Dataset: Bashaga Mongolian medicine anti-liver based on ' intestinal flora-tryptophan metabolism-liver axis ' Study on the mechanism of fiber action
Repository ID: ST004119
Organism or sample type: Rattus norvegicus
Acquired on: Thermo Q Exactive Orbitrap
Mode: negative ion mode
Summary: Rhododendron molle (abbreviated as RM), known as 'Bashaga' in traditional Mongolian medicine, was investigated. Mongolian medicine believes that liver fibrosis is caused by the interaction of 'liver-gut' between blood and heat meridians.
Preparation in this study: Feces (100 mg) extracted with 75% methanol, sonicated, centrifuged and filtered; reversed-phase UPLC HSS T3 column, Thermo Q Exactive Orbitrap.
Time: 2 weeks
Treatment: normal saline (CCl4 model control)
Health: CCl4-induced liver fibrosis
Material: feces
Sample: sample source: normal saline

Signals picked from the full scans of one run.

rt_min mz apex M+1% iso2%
9.69 476.1394 7.5e4 - -
9.69 483.1310 5.1e4 - -
9.69 539.3017 4.9e4 - -
9.69 428.8709 4.7e4 - -
9.69 621.4004 3.5e4 - -
9.69 303.0303 3.4e4 - -
9.69 404.8463 3.4e4 - -
9.73 444.3119 1.6e5 - -
9.73 382.2963 6.9e4 - -
9.73 714.4706 4.3e4 - -
9.73 540.8211 4.0e4 - -
9.73 527.3047 3.3e4 - -
9.77 616.1944 4.1e5 - -
9.77 394.8906 1.6e5 - -
9.77 521.2942 1.1e5 36 -
9.77 152.8856 7.4e4 - -
9.77 227.9346 4.9e4 - -
9.77 147.9620 3.9e4 - -
9.77 462.8784 3.6e4 - -
9.77 447.3120 3.1e4 - -
9.80 618.1910 3.7e5 - -
9.80 582.2140 3.5e5 - -
9.80 150.8885 2.0e5 - -
9.80 375.1483 2.0e5 - -
9.80 180.8988 1.6e5 - -
9.80 118.8985 1.5e5 - -
9.80 146.9226 1.4e5 - -
9.80 363.9100 7.0e4 - -
9.80 474.8341 5.3e4 - -
9.80 265.0566 4.7e4 - -
9.80 384.8616 4.2e4 - -
9.80 404.1508 3.9e4 - -
9.80 262.9118 2.7e4 - -
9.84 339.2152 5.3e5 13 -
9.84 607.4581 3.2e5 37 -
9.84 438.0589 2.8e5 - -
9.84 440.0557 2.3e5 - -
9.84 356.2055 2.0e5 - -
9.84 393.1376 1.9e5 - -
9.84 422.1404 1.9e5 - -
9.84 461.3274 1.8e5 - -
9.84 371.1530 1.4e5 - -
9.84 425.1479 1.2e5 - -
9.84 354.1502 1.1e5 - -
9.84 639.4833 8.4e4 36 -
9.84 450.0845 8.0e4 - -
9.84 459.3483 6.3e4 - -
9.84 260.9162 5.4e4 - -
9.84 603.4264 5.4e4 - -
9.84 629.4393 5.3e4 - -
9.84 587.4313 4.6e4 - -
9.84 479.8685 3.9e4 - -
9.84 177.0913 2.7e4 - -
9.87 609.4737 2.2e5 40 -
9.87 469.3324 2.0e5 - -
9.87 512.3045 5.3e4 - -
9.87 353.2313 4.8e4 - -
9.87 345.8941 3.7e4 - -
9.91 480.1311 2.9e5 - -
9.91 410.2735 1.9e5 - -
9.91 479.1375 1.3e5 - -
9.91 174.8631 4.9e4 - -
9.91 431.8969 4.5e4 - -
9.91 457.3323 4.2e4 - -
9.91 347.2230 3.1e4 - -
9.94 623.4163 4.4e5 - -
9.94 132.9223 3.9e5 - -
9.94 473.2912 1.3e5 - -
9.94 338.2701 1.1e5 - -
9.94 691.5393 9.5e4 50 -
9.94 461.3638 6.5e4 - -
9.94 343.8934 6.2e4 - -
9.94 426.8286 4.4e4 - -
9.94 277.9064 4.2e4 - -
9.94 218.8245 2.9e4 - -
9.94 382.9006 2.8e4 - -
9.98 346.1009 3.2e5 17 38
9.98 192.9281 1.8e5 - -
9.98 339.1269 1.1e5 - -
9.98 209.9184 1.1e5 - -
9.98 115.9151 6.6e4 - -
9.98 523.3077 5.2e4 - -
9.98 368.1296 4.9e4 - -
9.98 330.8992 3.3e4 - -
9.98 100.9245 3.2e4 - -
9.98 662.4758 2.8e4 - -
9.98 123.0076 2.8e4 - -
9.98 481.2580 2.7e4 - -
10.02 327.2904 2.1e5 30 -
10.02 509.2885 2.0e5 - -
10.02 412.1043 1.6e5 - -
10.02 325.2172 1.2e5 - -
10.02 473.3636 1.1e5 - -
10.02 370.2960 4.4e4 - -
10.02 146.9265 3.1e4 - -
10.05 153.8676 1.7e5 - -
10.05 155.8646 1.2e5 - -
10.05 411.1844 1.2e5 - -
10.05 440.1869 1.1e5 - -
10.05 348.8123 3.7e4 - -
